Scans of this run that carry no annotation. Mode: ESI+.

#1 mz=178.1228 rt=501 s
strong (>30%): 178.125
medium (5-30%): 119.053 119.993 153.941 155.974

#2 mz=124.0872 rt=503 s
strong (>30%): 124.087
medium (5-30%): 115.963

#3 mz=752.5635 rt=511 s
strong (>30%): 184.074 361.274 752.560
medium (5-30%): 109.100 155.012 155.094 190.165 203.184 215.056 362.279 389.294 570.522 611.539 714.929

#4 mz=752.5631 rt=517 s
strong (>30%): 184.072 361.270 752.559
medium (5-30%): 119.078 146.982 283.036 389.312 392.285 393.308 478.248 484.281 570.519 611.539 715.019

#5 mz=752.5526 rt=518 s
strong (>30%): 184.073 361.277 611.538 752.555
medium (5-30%): 212.076 294.317 307.302 362.256 392.292 393.293 416.432 484.269 510.074 570.526

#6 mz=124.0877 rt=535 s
strong (>30%): 124.087
medium (5-30%): 80.049 97.076

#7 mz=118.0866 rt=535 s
strong (>30%): 118.086
medium (5-30%): 116.975 117.959 118.128

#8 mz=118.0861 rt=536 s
strong (>30%): 118.086
medium (5-30%): 116.974 117.914 117.958 117.982

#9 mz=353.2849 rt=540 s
strong (>30%): 353.284
medium (5-30%): 113.086 131.086 167.094 191.039 201.972 207.097 230.136 272.174 302.815 313.082 351.138 351.182
weak (<5%): 305.247

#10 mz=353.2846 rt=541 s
strong (>30%): 353.286
medium (5-30%): 81.070 95.016 135.041 163.074 189.109 267.057 297.087 331.300 337.357 351.116 351.199 351.242
weak (<5%): 127.152

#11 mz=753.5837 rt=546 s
strong (>30%): 184.074 361.275 362.277 570.520 694.518 753.584
medium (5-30%): 171.121 308.298 392.286 571.522 611.534 612.566 695.516 724.190

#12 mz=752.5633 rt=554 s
strong (>30%): 184.073 361.273 392.294 752.557
medium (5-30%): 146.980 307.297 362.272 484.281 570.519 611.536 612.546 694.511 695.523 750.467

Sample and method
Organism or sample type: Mus musculus
Mass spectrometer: maXis
Data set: CalTech murine model autism study
Tags: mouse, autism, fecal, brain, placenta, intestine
